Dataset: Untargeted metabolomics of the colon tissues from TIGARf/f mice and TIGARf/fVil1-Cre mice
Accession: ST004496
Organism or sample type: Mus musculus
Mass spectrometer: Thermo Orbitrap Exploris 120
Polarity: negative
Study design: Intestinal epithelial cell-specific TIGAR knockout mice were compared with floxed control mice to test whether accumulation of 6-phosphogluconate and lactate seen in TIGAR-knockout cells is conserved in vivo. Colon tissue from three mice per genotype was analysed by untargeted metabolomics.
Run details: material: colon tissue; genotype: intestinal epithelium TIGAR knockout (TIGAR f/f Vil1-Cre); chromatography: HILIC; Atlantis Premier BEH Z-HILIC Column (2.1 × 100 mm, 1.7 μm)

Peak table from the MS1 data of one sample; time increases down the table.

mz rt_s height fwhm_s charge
265.0737 204 1.7e6 6 -
111.0088 204 1.6e6 7 -
309.0998 204 1.3e6 2 -
337.0444 204 1.2e6 2 -
429.1416 204 1.1e6 3 -
313.0446 204 9.5e5 3 -
136.8631 204 7.7e5 2 -
82.9541 204 7.2e5 6 -
169.8314 204 7.1e5 4 -
360.0709 204 6.7e5 6 -
218.9947 204 6.5e5 2 -
83.0138 204 6.0e5 9 -
308.1035 204 5.8e5 3 -
264.0773 204 4.2e5 6 -
191.0197 204 3.7e6 4 1
118.0874 204 3.5e6 3 -
194.0492 204 2.3e6 3 -
82.0298 204 1.5e6 5 -
164.8360 204 1.5e6 5 -
206.0458 204 1.4e6 4 -
102.0197 204 1.3e6 3 -
220.0358 204 1.3e6 3 -
134.8662 204 9.6e5 10 -
245.0433 204 9.0e5 2 -
113.0244 204 7.2e5 14 -
161.0092 204 5.9e5 3 -
364.0450 204 5.8e5 2 -
175.0248 204 5.3e5 14 -
84.9512 204 4.5e5 4 -
186.0443 204 4.4e5 4 -
315.0415 204 4.2e5 3 -
145.0142 204 4.0e5 2 -
606.9006 204 3.8e5 4 -
170.8331 204 3.7e5 2 -
203.0866 205 3.7e6 5 -
195.8108 205 3.0e6 8 -
199.8050 205 2.5e6 7 -
160.0615 205 2.5e6 3 -
277.0677 205 2.2e6 4 1
164.8394 205 1.8e6 3 -
222.0438 205 1.7e6 2 -
118.0510 205 1.5e6 4 -
201.0709 205 1.4e6 5 -
278.0929 205 1.3e6 2 -
333.1475 205 1.1e6 2 -
245.1142 205 8.2e5 4 -
240.0545 205 7.7e5 3 -
258.1095 205 6.2e5 3 -
161.0455 205 6.0e5 14 -
521.9832 205 5.2e5 13 -
259.9756 205 4.0e5 2 -
467.1920 205 4.0e5 7 -
347.1303 205 8.6e5 2 -
209.0666 205 7.5e5 4 -
284.1445 205 5.9e5 3 -
136.8630 205 5.8e5 1 -
359.1243 205 4.9e5 9 -
91.0287 205 4.7e5 3 -
367.1048 205 4.6e5 2 -
217.9968 205 3.9e5 6 -
185.0474 205 3.8e5 6 -
87.0087 205 1.4e6 15 -
290.0874 205 6.9e5 3 -
144.8697 205 3.8e5 14 -
349.0576 205 3.8e5 5 -
187.0772 205 2.3e6 4 -
300.0395 205 2.2e6 5 -
350.1258 205 1.8e6 3 1
216.0362 205 1.3e6 4 -
131.0350 205 1.1e6 6 -
168.9893 205 9.3e5 13 -
130.0874 205 8.6e5 12 -
289.0697 205 8.0e5 3 -
315.1562 205 5.0e5 6 -
410.1471 205 4.4e5 2 -
248.0598 205 4.0e5 4 -
222.0329 205 3.9e5 2 -
349.1292 205 3.5e5 3 -
283.1412 206 3.3e6 3 -
220.0232 206 3.0e6 4 -
265.0545 206 2.9e6 4 1
218.1034 206 2.7e6 10 1
99.0088 206 2.0e6 9 -
133.0143 206 1.6e6 9 -
222.0204 206 1.4e6 4 -
277.0736 206 1.0e6 3 -
222.0439 206 9.3e5 1 -
158.0459 206 8.8e5 2 -
147.0299 206 8.8e5 6 -
260.0947 206 8.5e5 3 -
246.0790 206 7.3e5 4 -
267.0735 206 5.8e5 6 -
308.0979 206 5.6e5 4 -
321.0037 206 3.8e5 2 -
245.0827 206 3.7e5 1 -
184.0465 206 3.3e6 5 -
199.0724 206 1.9e6 3 -
201.8020 206 7.5e5 5 -
337.0949 206 6.7e5 4 -
155.8656 206 5.1e5 6 -
166.9838 206 4.4e5 5 -
146.8668 206 4.3e5 9 -
152.0023 206 4.3e5 9 -
101.0721 206 3.6e5 3 -
289.0372 206 3.6e5 3 -
187.0419 206 2.0e6 2 -
322.1144 206 1.9e6 8 -
204.0333 206 1.8e6 3 -
162.0736 206 1.6e6 2 -
167.0210 206 1.4e6 3 -
404.1325 206 1.0e6 5 1
72.0455 206 6.3e5 2 -
173.0932 206 6.1e5 7 -
248.0403 206 6.1e5 4 -
344.0276 206 5.6e5 3 -
136.8631 206 5.3e5 1 -
126.0309 206 5.2e5 11 -
158.9391 206 5.2e5 15 -
112.9879 206 4.5e5 2 -
263.0580 206 4.2e5 4 -
329.1032 206 4.1e5 5 -
223.0087 206 4.1e5 3 -
293.1759 206 4.0e5 4 -
74.0247 206 3.8e6 2 -
363.0872 206 1.5e6 9 -
75.0088 206 9.9e5 10 -
129.8929 206 7.6e5 3 -
326.0177 206 7.4e5 4 -
191.0197 207 2.7e6 2 -
231.0986 207 1.1e6 4 -
96.9221 207 1.0e6 14 -
134.0472 207 8.9e5 8 -
96.9696 207 1.0e6 7 -
104.0353 207 9.9e5 2 -
84.0455 207 7.9e5 3 -
142.0510 207 9.8e5 11 -
362.0936 207 6.5e5 9 -
149.0455 208 3.1e6 2 -
78.9590 208 7.5e5 9 -
145.0619 208 1.5e6 5 -
167.8344 210 2.9e6 3 -
157.9082 210 2.0e6 4 -
145.0619 210 1.7e6 1 1
73.0295 210 8.3e5 14 -
100.0404 210 6.7e5 10 -
132.8679 210 1.9e6 3 -
171.0775 210 7.0e5 8 -
204.0332 210 5.1e5 2 -
132.8864 210 3.2e6 6 1
129.8930 210 1.1e6 6 -
117.0194 210 1.1e6 5 -
151.0262 210 7.5e5 10 -
136.8632 210 6.4e5 5 -
173.0567 211 1.1e6 4 -
110.9261 211 4.6e5 7 -
168.8320 211 6.2e5 8 -
244.0939 211 5.4e5 4 -
198.9543 211 1.7e6 6 -
90.0277 211 1.5e6 4 -
164.0717 211 4.9e5 24 -
114.0561 211 1.7e6 2 -
276.9316 211 1.3e6 4 -
166.8366 211 1.0e6 7 -
386.1200 211 9.9e5 3 1
319.0065 211 9.4e5 8 1
232.9246 211 5.4e5 5 -
312.9083 211 5.4e5 4 1
152.9367 211 4.9e5 9 -
154.9474 211 4.7e5 9 -
258.9210 211 4.7e5 4 -
297.0455 211 4.5e5 2 -
197.9580 211 4.4e5 5 -
154.9338 211 3.8e5 8 -
164.8395 212 3.6e6 7 -
198.9549 212 1.4e6 2 -
166.8348 212 1.3e6 8 -
181.0718 212 1.1e6 2 -
306.0766 212 9.8e5 8 1
130.0510 212 8.8e5 3 -
168.9893 212 8.7e5 16 -
134.0472 212 8.2e5 2 -
342.0540 212 6.3e5 3 -
210.8423 212 5.8e5 3 -
196.0285 212 3.8e5 3 -
275.9353 212 3.6e5 3 -
343.0503 212 2.4e6 3 1
184.0465 212 1.6e6 4 1
163.0612 212 1.6e6 2 1
159.9054 212 1.5e6 2 -
144.0666 212 1.3e6 3 -
283.0298 212 1.1e6 4 -
84.0455 212 5.9e5 4 -
241.0013 212 5.2e5 4 -
276.9779 212 4.0e5 2 -
302.0552 212 3.6e6 3 1
167.8344 212 3.1e6 3 -
221.0667 212 3.1e6 2 1
71.0138 212 1.6e6 1 -
317.0645 212 1.3e6 4 -
162.8391 212 1.3e6 2 -
